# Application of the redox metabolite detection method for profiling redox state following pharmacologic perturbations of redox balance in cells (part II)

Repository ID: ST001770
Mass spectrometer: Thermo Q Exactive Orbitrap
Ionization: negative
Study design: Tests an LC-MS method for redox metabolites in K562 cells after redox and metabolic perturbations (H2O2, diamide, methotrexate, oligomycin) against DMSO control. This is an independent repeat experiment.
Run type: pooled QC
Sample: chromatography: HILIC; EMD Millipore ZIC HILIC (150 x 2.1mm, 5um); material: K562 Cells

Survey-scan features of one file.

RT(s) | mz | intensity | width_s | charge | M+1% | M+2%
590 | 96.009 | 2.8e4 | 35 | - | - | -
592 | 175.018 | 1.1e5 | 13 | - | - | -
592 | 686.125 | 9.5e4 | 12 | 1 | 30 | 14
592 | 708.108 | 5.2e4 | 11 | - | - | -
592 | 169.124 | 4.8e4 | 35 | - | - | -
592 | 185.082 | 4.5e4 | 20 | - | - | -
592 | 122.036 | 3.9e4 | 149 | - | - | -
592 | 308.063 | 3.7e4 | 10 | - | - | -
592 | 253.145 | 3.4e4 | 11 | - | - | -
592 | 173.046 | 3.3e4 | 11 | - | - | -
592 | 125.900 | 3.0e4 | 13 | - | - | -
592 | 229.959 | 2.9e4 | 9 | - | - | -
592 | 93.019 | 2.9e4 | 13 | - | - | -
592 | 324.058 | 2.9e4 | 12 | - | - | -
592 | 265.164 | 2.6e4 | 15 | - | - | -
593 | 330.045 | 7.6e4 | 10 | - | - | -
594 | 287.050 | 2.2e5 | 7 | 1 | 12 | -
594 | 194.005 | 1.5e5 | 11 | - | - | -
594 | 88.040 | 1.5e5 | 33 | - | - | -
594 | 337.079 | 1.3e5 | 11 | - | - | -
594 | 547.019 | 1.2e5 | 10 | 1 | 21 | -
594 | 163.062 | 1.1e5 | 197 | - | - | -
594 | 137.041 | 9.9e4 | 9 | - | - | -
594 | 175.018 | 9.5e4 | 9 | - | - | -
594 | 272.054 | 8.8e4 | 10 | - | - | -
594 | 165.013 | 7.0e4 | 11 | - | - | -
594 | 251.024 | 6.5e4 | 7 | - | - | -
594 | 131.036 | 6.5e4 | 15 | - | - | -
594 | 92.022 | 5.7e4 | 166 | - | - | -
594 | 309.032 | 5.2e4 | 7 | - | - | -
594 | 113.061 | 5.0e4 | 33 | - | - | -
594 | 143.035 | 4.2e4 | 31 | - | - | -
594 | 326.026 | 3.8e4 | 8 | - | - | -
594 | 94.005 | 3.7e4 | 17 | - | - | -
594 | 227.980 | 3.3e4 | 11 | - | - | -
594 | 299.987 | 3.3e4 | 11 | - | - | -
594 | 159.103 | 3.2e4 | 24 | - | - | -
594 | 331.014 | 2.8e4 | 5 | - | - | -
594 | 225.150 | 2.8e4 | 11 | - | - | -
597 | 156.943 | 1.3e5 | 13 | - | - | -
597 | 187.988 | 6.9e4 | 11 | - | - | -
597 | 259.977 | 6.5e4 | 9 | - | - | -
597 | 359.061 | 5.3e4 | 10 | - | - | -
597 | 234.992 | 3.6e4 | 16 | - | - | -
597 | 212.003 | 3.5e4 | 13 | - | - | -
597 | 293.952 | 3.0e4 | 9 | - | - | -
597 | 347.039 | 2.9e4 | 9 | - | - | -
597 | 172.143 | 2.9e4 | 46 | - | - | -
597 | 114.056 | 2.8e4 | 35 | - | - | -
598 | 569.003 | 3.0e4 | 11 | - | - | -
599 | 192.989 | 6.4e4 | 13 | - | - | -
599 | 112.988 | 4.1e4 | 55 | - | - | -
599 | 137.025 | 3.6e4 | 55 | - | - | -
599 | 165.997 | 3.2e4 | 35 | - | - | -
599 | 228.205 | 3.0e4 | 12 | - | - | -
599 | 159.030 | 2.8e4 | 22 | - | - | -
599 | 541.003 | 2.7e4 | 11 | - | - | -
600 | 435.079 | 7.0e4 | 14 | 1 | 24 | -
601 | 487.101 | 9.8e4 | 12 | 1 | 16 | -
601 | 165.026 | 5.1e4 | 9 | - | - | -
601 | 261.150 | 4.2e4 | 28 | - | - | -
601 | 254.016 | 4.0e4 | 10 | - | - | -
601 | 200.174 | 3.8e4 | 57 | - | - | -
601 | 446.034 | 3.8e4 | 13 | - | - | -
601 | 448.005 | 3.4e4 | 14 | - | - | -
601 | 116.035 | 2.7e4 | 59 | - | - | -
602 | 359.038 | 3.0e4 | 10 | - | - | -
602 | 365.049 | 2.8e4 | 8 | - | - | -
603 | 415.078 | 9.7e4 | 11 | - | - | -
603 | 173.082 | 3.7e4 | 162 | - | - | -
603 | 111.045 | 2.6e4 | 22 | - | - | -
604 | 604.131 | 2.6e4 | 9 | - | - | -
605 | 393.095 | 7.2e4 | 10 | - | - | -
605 | 487.012 | 7.2e4 | 9 | - | - | -
605 | 465.030 | 7.1e4 | 10 | - | - | -
605 | 265.986 | 6.9e4 | 10 | - | - | -
605 | 313.045 | 5.6e4 | 9 | - | - | -
605 | 259.023 | 5.5e4 | 8 | - | - | -
605 | 165.027 | 5.5e4 | 9 | - | - | -
605 | 274.105 | 4.9e4 | 9 | - | - | -
605 | 251.997 | 3.9e4 | 10 | - | - | -
605 | 169.087 | 3.8e4 | 57 | - | - | -
605 | 311.984 | 3.4e4 | 14 | - | - | -
605 | 626.117 | 3.4e4 | 6 | - | - | -
605 | 109.041 | 3.2e4 | 24 | - | - | -
605 | 223.134 | 3.1e4 | 23 | - | - | -
605 | 353.940 | 2.9e4 | 14 | - | - | -
605 | 437.060 | 2.8e4 | 10 | - | - | -
605 | 287.977 | 2.7e4 | 11 | - | - | -
606 | 293.985 | 1.2e5 | 13 | - | - | -
606 | 632.103 | 6.1e4 | 8 | - | - | -
606 | 676.070 | 4.4e4 | 8 | - | - | -
606 | 289.995 | 4.1e4 | 8 | - | - | -
606 | 480.994 | 4.0e4 | 9 | - | - | -
606 | 459.012 | 3.0e4 | 7 | - | - | -
606 | 327.961 | 2.9e4 | 10 | - | - | -
607 | 273.038 | 1.6e5 | 14 | - | - | -
607 | 207.015 | 1.4e5 | 13 | - | - | -
607 | 231.998 | 1.3e5 | 11 | 1 | 12 | 16
607 | 120.981 | 1.2e5 | 11 | - | - | -
607 | 247.976 | 1.1e5 | 10 | - | - | -
607 | 287.968 | 1.1e5 | 12 | - | - | -
607 | 253.993 | 1.1e5 | 12 | - | - | -
607 | 351.969 | 1.1e5 | 10 | - | - | -
607 | 839.100 | 7.9e4 | 11 | - | - | -
607 | 323.029 | 7.7e4 | 11 | - | - | -
607 | 654.086 | 6.7e4 | 8 | - | - | -
607 | 130.062 | 6.6e4 | 13 | - | - | -
607 | 144.111 | 6.4e4 | 192 | - | - | -
607 | 187.098 | 6.4e4 | 179 | - | - | -
607 | 165.012 | 5.4e4 | 15 | - | - | -
607 | 96.978 | 5.0e4 | 31 | - | - | -
607 | 861.079 | 5.0e4 | 9 | - | - | -
607 | 288.006 | 4.7e4 | 9 | - | - | -
607 | 88.988 | 3.7e4 | 28 | - | - | -
607 | 247.985 | 3.6e4 | 10 | - | - | -
607 | 311.976 | 3.3e4 | 8 | - | - | -
607 | 190.036 | 3.3e4 | 42 | - | - | -
607 | 211.026 | 3.1e4 | 13 | - | - | -
607 | 166.015 | 2.9e4 | 31 | - | - | -
607 | 112.999 | 2.9e4 | 11 | - | - | -
607 | 86.025 | 2.8e4 | 44 | - | - | -
607 | 298.070 | 2.6e4 | 13 | - | - | -
609 | 329.988 | 4.3e4 | 9 | - | - | -
609 | 346.057 | 2.9e4 | 34 | - | - | -
610 | 613.143 | 1.6e5 | 12 | - | - | -
610 | 271.991 | 9.6e4 | 12 | - | - | -
610 | 112.052 | 6.5e4 | 33 | - | - | -
610 | 131.037 | 4.6e4 | 11 | - | - | -
610 | 111.020 | 3.8e4 | 26 | - | - | -
610 | 119.035 | 3.8e4 | 46 | - | - | -
610 | 106.996 | 3.0e4 | 53 | - | - | -
610 | 164.057 | 3.0e4 | 20 | - | - | -
610 | 187.062 | 3.0e4 | 31 | - | - | -
610 | 298.047 | 3.0e4 | 14 | - | - | -
610 | 155.072 | 2.8e4 | 46 | - | - | -
611 | 650.042 | 8.1e4 | 14 | 1 | 19 | -
612 | 168.991 | 1.2e5 | 13 | - | - | -
612 | 181.014 | 6.1e4 | 55 | - | - | -
612 | 165.014 | 4.5e4 | 13 | - | - | -
612 | 152.989 | 3.9e4 | 83 | - | - | -
612 | 359.958 | 3.7e4 | 14 | - | - | -
612 | 666.006 | 3.0e4 | 13 | - | - | -
612 | 380.028 | 2.8e4 | 7 | - | - | -
614 | 644.025 | 4.4e4 | 14 | - | - | -
614 | 254.016 | 4.1e4 | 33 | - | - | -
614 | 614.147 | 3.9e4 | 13 | - | - | -
614 | 672.024 | 3.4e4 | 11 | - | - | -
614 | 190.973 | 3.2e4 | 11 | - | - | -
614 | 99.045 | 2.9e4 | 37 | - | - | -
615 | 258.039 | 3.5e4 | 10 | - | - | -
616 | 116.929 | 6.5e4 | 131 | - | - | -
616 | 380.048 | 3.8e4 | 27 | - | - | -
616 | 125.900 | 3.6e4 | 50 | - | - | -
616 | 260.024 | 3.4e4 | 13 | - | - | -
618 | 137.036 | 4.9e4 | 81 | - | - | -
618 | 256.891 | 4.0e4 | 27 | - | - | -
621 | 140.978 | 7.9e4 | 39 | - | - | -
621 | 130.999 | 3.6e4 | 39 | - | - | -
623 | 260.999 | 1.0e5 | 13 | - | - | -
623 | 148.033 | 7.2e4 | 35 | - | - | -
623 | 253.050 | 5.4e4 | 10 | - | - | -
623 | 213.002 | 4.6e4 | 22 | - | - | -
623 | 300.992 | 3.9e4 | 13 | - | - | -
623 | 133.945 | 2.9e4 | 22 | - | - | -
623 | 107.050 | 2.8e4 | 26 | - | - | -
623 | 120.013 | 2.7e4 | 9 | - | - | -
625 | 252.994 | 4.1e4 | 24 | - | - | -
625 | 347.041 | 3.7e4 | 11 | - | - | -
625 | 207.139 | 3.1e4 | 22 | - | - | -
625 | 318.967 | 2.7e4 | 25 | - | - | -
627 | 152.981 | 1.4e5 | 26 | - | - | -
627 | 246.930 | 1.1e5 | 33 | - | - | -
627 | 192.973 | 6.5e4 | 26 | - | - | -
627 | 206.989 | 4.6e4 | 15 | - | - | -
627 | 148.962 | 3.8e4 | 39 | - | - | -
627 | 166.996 | 3.7e4 | 9 | - | - | -
627 | 149.028 | 3.2e4 | 11 | - | - | -
627 | 159.103 | 2.8e4 | 15 | - | - | -
629 | 140.966 | 9.3e4 | 50 | - | - | -
629 | 96.977 | 5.0e4 | 11 | - | - | -
629 | 188.955 | 4.0e4 | 35 | - | - | -
629 | 288.887 | 3.4e4 | 26 | - | - | -
629 | 184.968 | 3.4e4 | 35 | - | - | -
629 | 346.878 | 3.1e4 | 27 | - | - | -
629 | 383.048 | 2.6e4 | 10 | - | - | -
631 | 328.880 | 6.4e4 | 32 | - | - | -
632 | 229.012 | 1.3e5 | 21 | - | - | -
632 | 172.958 | 9.7e4 | 39 | - | - | -
632 | 116.960 | 4.1e4 | 31 | - | - | -
632 | 194.083 | 3.3e4 | 42 | - | - | -
632 | 140.012 | 2.9e4 | 9 | - | - | -
632 | 142.999 | 2.6e4 | 37 | - | - | -
634 | 162.960 | 1.0e5 | 37 | - | - | -
634 | 262.908 | 9.1e4 | 31 | - | - | -
634 | 204.914 | 5.4e4 | 39 | - | - | -
634 | 131.037 | 4.6e4 | 13 | - | - | -
634 | 166.958 | 4.5e4 | 37 | - | - | -
634 | 94.005 | 3.5e4 | 26 | - | - | -
634 | 154.948 | 3.4e4 | 26 | - | - | -
634 | 206.938 | 3.4e4 | 31 | - | - | -
634 | 244.906 | 3.4e4 | 20 | - | - | -
635 | 235.134 | 2.8e4 | 28 | - | - | -
636 | 74.994 | 1.4e5 | 81 | - | - | -
636 | 133.014 | 9.2e4 | 9 | - | - | -
636 | 294.904 | 7.6e4 | 29 | - | - | -
636 | 206.950 | 6.2e4 | 35 | - | - | -
636 | 103.004 | 4.7e4 | 63 | - | - | -
636 | 394.852 | 3.0e4 | 26 | - | - | -
636 | 103.040 | 2.8e4 | 20 | - | - | -
638 | 228.932 | 2.2e5 | 33 | - | - | -
638 | 222.915 | 2.0e5 | 33 | - | - | -
638 | 328.926 | 5.7e4 | 35 | - | - | -
638 | 254.919 | 5.2e4 | 26 | - | - | -
638 | 280.906 | 5.0e4 | 32 | - | - | -
638 | 206.047 | 4.3e4 | 50 | - | - | -
638 | 334.897 | 4.2e4 | 28 | - | - | -
638 | 312.902 | 4.0e4 | 34 | - | - | -
638 | 167.058 | 3.5e4 | 50 | - | - | -
638 | 109.041 | 3.0e4 | 66 | - | - | -
638 | 480.983 | 2.8e4 | 17 | - | - | -
638 | 245.972 | 2.7e4 | 15 | - | - | -
638 | 121.041 | 2.6e4 | 18 | - | - | -
640 | 180.958 | 1.2e5 | 37 | - | - | -
640 | 281.108 | 6.8e4 | 17 | - | - | -
640 | 131.036 | 4.4e4 | 7 | - | - | -
640 | 114.936 | 4.2e4 | 55 | - | - | -
640 | 406.904 | 3.2e4 | 18 | - | - | -
640 | 277.145 | 2.8e4 | 10 | - | - | -
640 | 283.035 | 2.6e4 | 7 | - | - | -
640 | 194.906 | 2.6e4 | 20 | - | - | -
643 | 333.060 | 2.2e5 | 11 | 1 | 14 | -
643 | 243.042 | 7.0e4 | 11 | - | - | -
643 | 194.953 | 3.1e4 | 35 | - | - | -
643 | 172.143 | 2.8e4 | 11 | - | - | -
645 | 115.040 | 1.0e5 | 212 | - | - | -
645 | 194.989 | 4.1e4 | 13 | - | - | -
645 | 312.172 | 3.6e4 | 11 | - | - | -
645 | 193.036 | 3.1e4 | 17 | - | - | -
645 | 173.046 | 2.7e4 | 17 | - | - | -
647 | 219.036 | 2.2e5 | 11 | - | - | -
647 | 263.039 | 1.4e5 | 12 | - | - | -
647 | 245.028 | 1.0e5 | 11 | - | - | -
647 | 154.996 | 8.7e4 | 13 | - | - | -
647 | 314.980 | 8.3e4 | 12 | - | - | -
647 | 307.003 | 7.8e4 | 10 | - | - | -
647 | 367.106 | 6.0e4 | 12 | - | - | -
647 | 133.021 | 5.9e4 | 9 | - | - | -
647 | 322.968 | 5.9e4 | 10 | - | - | -
647 | 217.030 | 5.8e4 | 9 | - | - | -
647 | 159.030 | 5.0e4 | 15 | - | - | -
647 | 242.052 | 5.0e4 | 12 | - | - | -
647 | 211.134 | 3.8e4 | 9 | - | - | -
647 | 403.084 | 3.8e4 | 9 | - | - | -
647 | 349.162 | 3.7e4 | 11 | - | - | -
647 | 263.097 | 3.6e4 | 22 | - | - | -
647 | 242.176 | 3.5e4 | 14 | - | - | -
647 | 257.004 | 3.4e4 | 9 | - | - | -
647 | 275.007 | 3.4e4 | 11 | - | - | -
647 | 523.044 | 3.2e4 | 9 | - | - | -
647 | 299.003 | 3.2e4 | 14 | - | - | -
647 | 346.983 | 3.2e4 | 7 | - | - | -
647 | 300.019 | 3.0e4 | 11 | - | - | -
647 | 492.872 | 2.9e4 | 20 | - | - | -
647 | 281.011 | 2.7e4 | 7 | - | - | -
647 | 417.189 | 2.7e4 | 11 | - | - | -
647 | 419.049 | 2.7e4 | 9 | - | - | -
649 | 215.033 | 1.5e5 | 11 | - | - | -
649 | 445.054 | 1.1e5 | 12 | - | - | -
649 | 241.018 | 1.1e5 | 13 | - | - | -
649 | 256.996 | 1.0e5 | 12 | - | - | -
649 | 125.025 | 1.0e5 | 13 | - | - | -
649 | 342.980 | 9.4e4 | 11 | - | - | -
649 | 145.014 | 8.9e4 | 17 | - | - | -
649 | 219.049 | 8.8e4 | 13 | - | - | -
649 | 418.975 | 7.1e4 | 11 | - | - | -
649 | 141.019 | 5.6e4 | 13 | - | - | -
649 | 320.985 | 5.5e4 | 10 | - | - | -
649 | 501.061 | 4.8e4 | 8 | - | - | -
649 | 221.013 | 4.6e4 | 11 | - | - | -
649 | 195.051 | 4.4e4 | 15 | - | - | -
649 | 440.957 | 4.2e4 | 7 | - | - | -
649 | 285.021 | 3.8e4 | 8 | - | - | -
649 | 366.110 | 3.4e4 | 10 | - | - | -
649 | 221.034 | 3.0e4 | 11 | - | - | -
649 | 302.987 | 2.9e4 | 11 | - | - | -
649 | 418.962 | 2.7e4 | 11 | - | - | -
649 | 177.041 | 2.7e4 | 13 | - | - | -
650 | 294.135 | 3.1e4 | 23 | - | - | -
650 | 381.102 | 2.6e4 | 11 | - | - | -
651 | 320.997 | 1.8e5 | 13 | 1 | 10 | -
651 | 286.920 | 1.6e5 | 15 | - | - | -
651 | 133.008 | 1.1e5 | 7 | - | - | -
651 | 288.918 | 7.2e4 | 6 | - | - | -
651 | 336.962 | 5.7e4 | 13 | - | - | -
651 | 321.064 | 5.0e4 | 9 | - | - | -
651 | 182.010 | 4.4e4 | 61 | - | - | -
651 | 252.973 | 3.9e4 | 12 | - | - | -
651 | 283.030 | 3.3e4 | 13 | - | - | -
651 | 234.158 | 3.1e4 | 20 | - | - | -
651 | 85.004 | 3.1e4 | 26 | - | - | -
651 | 116.960 | 2.8e4 | 9 | - | - | -
651 | 358.870 | 2.8e4 | 50 | - | - | -
651 | 127.040 | 2.8e4 | 112 | - | - | -
653 | 277.033 | 2.1e5 | 12 | - | - | -
653 | 78.959 | 2.0e5 | 13 | - | - | -
653 | 94.993 | 1.4e5 | 94 | - | - | -
653 | 131.036 | 4.9e4 | 13 | - | - | -
653 | 236.988 | 4.9e4 | 9 | - | - | -
653 | 137.987 | 4.7e4 | 77 | - | - | -
653 | 309.047 | 4.4e4 | 13 | - | - | -
653 | 294.180 | 4.4e4 | 75 | - | - | -
653 | 120.057 | 4.0e4 | 17 | - | - | -
653 | 194.906 | 3.6e4 | 11 | - | - | -
653 | 708.026 | 3.5e4 | 9 | - | - | -
653 | 358.944 | 3.0e4 | 17 | - | - | -
653 | 292.192 | 3.0e4 | 13 | - | - | -
653 | 434.939 | 2.9e4 | 7 | - | - | -
655 | 289.033 | 1.6e5 | 12 | 1 | 7 | -
656 | 174.947 | 6.4e4 | 81 | - | - | -
656 | 203.068 | 4.2e4 | 9 | - | - | -
656 | 308.058 | 4.2e4 | 70 | - | - | -
656 | 241.145 | 3.1e4 | 8 | - | - | -
658 | 216.929 | 1.8e5 | 63 | - | - | -
658 | 194.947 | 9.2e4 | 48 | - | - | -
658 | 625.938 | 7.7e4 | 19 | - | - | -
658 | 367.053 | 6.9e4 | 14 | - | - | -
658 | 163.025 | 6.2e4 | 44 | - | - | -
658 | 264.474 | 5.2e4 | 13 | - | - | -
658 | 341.052 | 3.8e4 | 33 | - | - | -
658 | 172.025 | 3.7e4 | 26 | - | - | -
658 | 535.038 | 3.6e4 | 5 | - | - | -
658 | 150.002 | 3.1e4 | 81 | - | - | -
658 | 392.904 | 2.7e4 | 18 | - | - | -
659 | 549.938 | 1.2e5 | 26 | 1 | 36 | 22
659 | 545.968 | 4.8e4 | 13 | - | - | -
659 | 561.948 | 3.1e4 | 19 | - | - | -
660 | 105.019 | 1.3e5 | 39 | - | - | -
660 | 314.906 | 4.6e4 | 34 | - | - | -
660 | 663.897 | 2.9e4 | 16 | - | - | -
660 | 587.900 | 2.7e4 | 7 | - | - | -
660 | 221.082 | 2.6e4 | 31 | - | - | -
661 | 282.020 | 9.1e4 | 14 | - | - | -
661 | 543.936 | 5.9e4 | 18 | - | - | -
662 | 285.050 | 2.1e5 | 14 | 1 | 8 | -
662 | 426.023 | 2.0e5 | 28 | - | - | -
662 | 647.918 | 8.5e4 | 22 | 1 | 26 | 24
662 | 263.976 | 8.3e4 | 19 | - | - | -
662 | 131.036 | 4.8e4 | 9 | - | - | -
662 | 565.919 | 4.0e4 | 25 | - | - | -
662 | 200.174 | 3.8e4 | 103 | - | - | -
662 | 155.072 | 3.1e4 | 33 | - | - | -
662 | 196.929 | 2.9e4 | 13 | - | - | -
664 | 402.996 | 9.4e4 | 22 | - | - | -
664 | 685.012 | 9.1e4 | 12 | 1 | 25 | -
664 | 336.888 | 5.7e4 | 38 | - | - | -
664 | 706.994 | 4.4e4 | 13 | - | - | -
664 | 641.915 | 4.1e4 | 12 | - | - | -
664 | 165.997 | 2.9e4 | 20 | - | - | -
664 | 558.913 | 2.9e4 | 22 | - | - | -
664 | 93.001 | 2.8e4 | 15 | - | - | -
666 | 587.032 | 1.6e5 | 14 | - | - | -
667 | 346.057 | 9.2e4 | 35 | 1 | 16 | -
667 | 157.012 | 7.4e4 | 18 | - | - | -
667 | 185.082 | 5.8e4 | 144 | - | - | -
667 | 609.014 | 5.5e4 | 15 | - | - | -
667 | 238.911 | 4.6e4 | 58 | - | - | -
667 | 241.012 | 4.6e4 | 15 | - | - | -
668 | 228.997 | 1.9e5 | 17 | - | - | -
669 | 189.052 | 1.1e5 | 15 | - | - | -
669 | 220.900 | 8.9e4 | 57 | - | - | -
669 | 289.116 | 8.2e4 | 10 | - | - | -
669 | 176.936 | 7.8e4 | 44 | - | - | -
669 | 348.956 | 6.9e4 | 14 | - | - | -
669 | 326.974 | 6.6e4 | 15 | - | - | -
669 | 206.989 | 3.9e4 | 13 | - | - | -
669 | 571.923 | 3.8e4 | 25 | - | - | -
669 | 161.009 | 3.5e4 | 39 | - | - | -
669 | 370.938 | 3.0e4 | 15 | - | - | -
669 | 427.026 | 2.7e4 | 24 | - | - | -
671 | 156.943 | 1.4e5 | 24 | - | - | -
671 | 134.047 | 1.1e5 | 59 | - | - | -
671 | 319.044 | 1.0e5 | 18 | 1 | 15 | -
671 | 136.950 | 7.4e4 | 72 | - | - | -
671 | 136.962 | 5.7e4 | 68 | - | - | -
671 | 143.035 | 2.8e4 | 31 | - | - | -
671 | 172.143 | 2.8e4 | 48 | - | - | -
673 | 238.898 | 3.0e4 | 41 | - | - | -
673 | 168.013 | 2.7e4 | 35 | - | - | -
675 | 169.087 | 4.2e4 | 105 | - | - | -
675 | 481.001 | 3.7e4 | 11 | - | - | -
675 | 178.051 | 3.6e4 | 15 | - | - | -
675 | 286.014 | 3.2e4 | 58 | - | - | -
675 | 265.148 | 2.8e4 | 4 | - | - | -
675 | 120.057 | 2.7e4 | 57 | - | - | -
678 | 175.036 | 9.4e4 | 11 | - | - | -
678 | 447.064 | 8.5e4 | 14 | 1 | 17 | -
678 | 132.030 | 8.1e4 | 11 | - | - | -
678 | 378.982 | 5.2e4 | 11 | - | - | -
678 | 469.045 | 3.4e4 | 11 | - | - | -
